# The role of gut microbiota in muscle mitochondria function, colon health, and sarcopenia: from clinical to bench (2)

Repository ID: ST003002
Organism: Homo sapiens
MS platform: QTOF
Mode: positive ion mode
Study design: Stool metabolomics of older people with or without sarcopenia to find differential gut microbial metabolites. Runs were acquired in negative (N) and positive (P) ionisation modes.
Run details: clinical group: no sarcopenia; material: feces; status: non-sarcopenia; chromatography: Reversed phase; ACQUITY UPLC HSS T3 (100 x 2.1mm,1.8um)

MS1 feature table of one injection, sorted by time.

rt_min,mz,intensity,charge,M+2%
2.15,280.129,3.9e2,-,-
2.15,184.097,3.9e2,-,-
2.15,209.079,3.1e2,-,-
2.16,239.140,5.8e2,-,-
2.16,243.087,3.7e2,-,-
2.16,170.129,1.2e3,-,-
2.16,268.136,1.1e3,-,-
2.16,225.123,9.1e2,-,-
2.16,294.144,6.1e2,-,-
2.16,265.191,6.0e2,-,-
2.16,107.049,4.2e2,-,-
2.16,375.187,3.8e2,-,-
2.16,197.079,3.4e2,-,-
2.17,387.271,7.8e2,-,-
2.17,332.217,7.2e2,-,-
2.17,235.080,5.2e2,-,-
2.17,240.085,4.9e2,-,-
2.17,170.080,4.4e2,-,-
2.17,224.091,3.1e2,-,-
2.17,86.061,2.8e2,-,-
2.17,215.138,2.6e2,-,-
2.18,223.107,8.5e2,-,-
2.18,224.128,8.1e2,-,-
2.18,164.093,4.8e2,-,-
2.18,318.166,4.8e2,-,-
2.18,165.054,4.8e2,-,-
2.18,300.191,4.7e2,-,-
2.18,218.102,4.5e2,-,-
2.18,443.260,3.7e2,-,-
2.19,203.176,1.3e3,-,-
2.19,260.053,4.7e2,-,-
2.19,348.176,4.4e2,-,-
2.19,331.197,3.6e2,-,-
2.19,301.088,3.6e2,-,-
2.19,297.096,3.0e2,-,-
2.20,349.212,1.0e3,-,-
2.20,238.071,9.3e2,-,-
2.20,457.131,7.6e2,-,-
2.20,199.096,3.8e2,-,-
2.20,142.049,3.1e2,-,-
2.20,115.952,2.7e2,-,-
2.21,180.978,1.2e3,-,-
2.21,304.186,8.6e2,-,-
2.21,97.065,4.6e2,-,-
2.21,81.070,4.5e2,-,-
2.21,185.081,3.7e2,-,-
2.21,155.070,3.2e2,-,-
2.21,406.149,1.0e3,-,-
2.21,83.050,9.7e2,-,-
2.21,102.969,7.8e2,-,-
2.21,181.086,4.4e2,-,-
2.21,141.091,4.2e2,-,-
2.21,137.059,3.6e2,-,-
2.21,81.034,3.3e2,-,-
2.22,112.087,1.0e3,-,-
2.22,293.185,6.9e2,-,-
2.22,148.112,3.9e2,-,-
2.22,241.068,3.9e2,-,-
2.22,277.117,3.8e2,-,-
2.22,238.126,3.7e2,-,-
2.22,142.954,3.3e2,-,-
2.23,95.061,1.0e3,-,-
2.23,175.123,6.3e2,-,-
2.23,194.038,6.0e2,-,-
2.23,255.084,3.1e2,-,-
2.24,307.167,5.9e2,-,-
2.24,239.089,4.0e2,-,-
2.24,182.082,3.0e2,-,-
2.24,56.966,3.0e2,-,-
2.25,385.110,1.1e3,-,-
2.25,283.042,8.9e2,-,-
2.25,302.207,7.3e2,-,-
2.25,511.148,6.6e2,-,-
2.25,332.181,4.4e2,-,-
2.25,128.046,4.2e2,-,-
2.25,132.958,3.6e2,-,-
2.26,273.217,8.0e2,-,-
2.26,288.191,6.7e2,-,-
2.26,56.050,6.2e2,-,-
2.26,274.176,5.9e2,-,-
2.26,222.076,5.3e2,-,-
2.26,100.039,4.7e2,-,-
2.26,257.100,4.2e2,-,-
2.26,358.019,3.8e2,-,-
2.26,310.174,2.9e2,-,-
2.26,207.111,1.2e3,-,-
2.26,474.122,6.8e2,-,-
2.26,143.118,4.6e2,-,-
2.26,158.937,2.9e2,-,-
2.27,126.092,9.1e2,-,-
2.27,190.050,4.8e2,-,-
2.28,240.134,5.7e2,-,-
2.28,246.008,4.8e2,-,-
2.29,395.262,1.1e3,-,-
2.29,204.159,7.0e2,-,-
2.29,387.271,4.0e2,-,-
2.29,71.953,3.6e2,-,-
2.29,69.070,3.2e2,-,-
2.30,208.133,5.2e2,-,-
2.31,259.202,7.1e2,-,-
